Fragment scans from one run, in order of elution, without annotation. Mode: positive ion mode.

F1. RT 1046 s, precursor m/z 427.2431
233.091 ... 78
261.052 ... 158
262.090 ... 72
281.146 ... 89
304.149 ... 308
309.102 ... 124
314.221 ... 391
315.161 ... 107
325.308 ... 127
337.202 ... 247
338.245 ... 141
342.101 ... 212
349.282 ... 999
350.311 ... 351
359.229 ... 102
363.194 ... 85
367.191 ... 247
371.171 ... 539
372.202 ... 150
380.239 ... 166
381.125 ... 90
382.237 ... 704
383.215 ... 125
391.241 ... 251
397.210 ... 72
399.157 ... 102
409.188 ... 355
410.156 ... 250

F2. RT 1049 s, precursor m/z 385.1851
216.235 ... 80
253.146 ... 67
279.109 ... 49
281.139 ... 78
293.995 ... 145
299.021 ... 105
309.024 ... 49
311.355 ... 112
312.139 ... 55
313.117 ... 70
323.218 ... 75
325.134 ... 87
327.141 ... 165
329.255 ... 79
338.289 ... 121
339.128 ... 140
340.163 ... 73
341.282 ... 384
343.134 ... 103
348.221 ... 56
353.996 ... 72
355.131 ... 69
356.226 ... 477
357.149 ... 527
358.004 ... 60
366.166 ... 368
367.137 ... 999
368.124 ... 53

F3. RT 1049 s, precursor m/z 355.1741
175.183 ... 131
208.260 ... 445
209.234 ... 244
242.111 ... 235
246.070 ... 156
255.159 ... 138
262.206 ... 289
268.267 ... 175
269.108 ... 325
270.023 ... 185
283.172 ... 999
287.119 ... 138
292.081 ... 140
295.236 ... 140
299.123 ... 133
307.191 ... 326
308.066 ... 188
309.070 ... 344
310.154 ... 354
312.152 ... 112
319.122 ... 113
324.999 ... 180
326.219 ... 274
327.098 ... 302
328.153 ... 158
336.249 ... 300
337.150 ... 361
338.285 ... 135

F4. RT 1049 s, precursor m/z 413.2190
208.152 ... 43
209.163 ... 27
226.191 ... 43
227.152 ... 25
244.199 ... 30
254.166 ... 77
255.185 ... 83
271.135 ... 45
272.140 ... 34
299.167 ... 341
300.129 ... 129
339.225 ... 109
341.241 ... 34
342.156 ... 29
357.145 ... 42
367.161 ... 222
368.147 ... 38
384.256 ... 29
385.238 ... 999
386.211 ... 126
395.231 ... 63

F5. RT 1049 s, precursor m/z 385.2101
190.123 ... 185
200.140 ... 357
208.110 ... 311
209.138 ... 123
226.149 ... 298
227.142 ... 154
244.260 ... 203
245.139 ... 136
254.145 ... 999
255.185 ... 450
256.193 ... 102
269.103 ... 145
270.142 ... 189
271.274 ... 150
272.145 ... 218
295.328 ... 114
299.034 ... 155
323.285 ... 113
337.191 ... 145
339.220 ... 378
340.119 ... 122
341.308 ... 553
342.205 ... 865
343.111 ... 126
349.207 ... 257
357.029 ... 147
367.208 ... 799
368.197 ... 225

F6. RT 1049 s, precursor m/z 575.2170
233.070 ... 86
251.128 ... 90
269.049 ... 79
309.097 ... 196
325.148 ... 341
327.152 ... 107
343.156 ... 152
399.156 ... 92
401.145 ... 105
443.216 ... 205
444.113 ... 101
457.157 ... 167
461.078 ... 83
473.217 ... 68
499.231 ... 251
500.417 ... 79
517.151 ... 213
530.395 ... 123
531.393 ... 82
532.210 ... 75
539.115 ... 77
540.411 ... 125
546.175 ... 182
547.119 ... 172
548.139 ... 99
556.444 ... 254
557.261 ... 999
558.292 ... 717

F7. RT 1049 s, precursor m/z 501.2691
157.029 ... 45
175.002 ... 34
225.104 ... 40
233.162 ... 84
251.189 ... 660
268.993 ... 37
283.042 ... 51
309.088 ... 999
310.001 ... 83
327.166 ... 126
328.010 ... 70
385.215 ... 84
386.167 ... 21
399.231 ... 60
425.167 ... 400
443.270 ... 107
445.087 ... 23
455.188 ... 24
457.211 ... 120
483.265 ... 80

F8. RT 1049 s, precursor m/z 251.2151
76.985 ... 36
81.031 ... 91
83.034 ... 77
85.020 ... 79
87.116 ... 77
99.022 ... 423
117.082 ... 94
127.155 ... 37
135.135 ... 36
143.052 ... 444
144.110 ... 28
145.016 ... 132
155.203 ... 79
157.074 ... 631
158.100 ... 27
175.170 ... 598
176.203 ... 47
195.056 ... 38
209.156 ... 45
215.194 ... 112
223.037 ... 22
233.160 ... 999

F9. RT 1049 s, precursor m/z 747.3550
254.075 ... 93
367.235 ... 157
436.064 ... 125
450.103 ... 110
549.298 ... 118
551.229 ... 199
577.200 ... 345
578.266 ... 124
606.252 ... 92
617.225 ... 102
618.471 ... 101
633.403 ... 124
634.240 ... 999
635.278 ... 260
650.288 ... 275
662.238 ... 197
678.294 ... 332
679.394 ... 134
681.138 ... 91
701.412 ... 166
702.300 ... 122
703.341 ... 157
718.362 ... 110
719.303 ... 461
720.340 ... 100
728.216 ... 179
729.148 ... 347
730.202 ... 359

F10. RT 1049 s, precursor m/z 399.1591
143.176 ... 145
171.083 ... 636
171.841 ... 56
183.144 ... 36
198.824 ... 28
201.196 ... 39
229.035 ... 159
233.011 ... 26
238.127 ... 39
240.130 ... 21
248.004 ... 30
256.169 ... 219
284.174 ... 999
285.141 ... 98
286.114 ... 597
293.936 ... 23
325.253 ... 51
327.214 ... 141
353.133 ... 118
371.169 ... 587
381.123 ... 54

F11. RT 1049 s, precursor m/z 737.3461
239.936 ... 102
354.219 ... 109
396.334 ... 190
399.136 ... 252
449.350 ... 150
467.240 ... 732
468.134 ... 544
482.239 ... 356
522.521 ... 141
550.204 ... 437
551.302 ... 278
564.266 ... 199
592.266 ... 150
595.243 ... 175
607.289 ... 160
623.278 ... 529
624.223 ... 126
635.253 ... 999
636.436 ... 376
645.122 ... 99
651.116 ... 133
652.377 ... 812
653.405 ... 547
663.359 ... 791
664.279 ... 259
719.363 ... 500
720.369 ... 550
721.385 ... 257

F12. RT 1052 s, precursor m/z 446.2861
288.111 ... 22
289.192 ... 67
299.177 ... 55
317.253 ... 36
328.132 ... 63
333.178 ... 57
334.152 ... 27
335.251 ... 486
336.236 ... 92
353.274 ... 66
371.223 ... 56
373.198 ... 74
400.284 ... 22
401.223 ... 178
410.237 ... 590
411.252 ... 101
417.211 ... 25
418.257 ... 25
419.276 ... 445
428.282 ... 999
429.246 ... 185

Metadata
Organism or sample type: Trichophyton erinacei
MS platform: Orbitrap Fusion
Material: culture broth extract
Medium: Sabouraud dextrose broth
Strain: IMI 101051
Extract: HP-20 resin, acetone eluate
Title: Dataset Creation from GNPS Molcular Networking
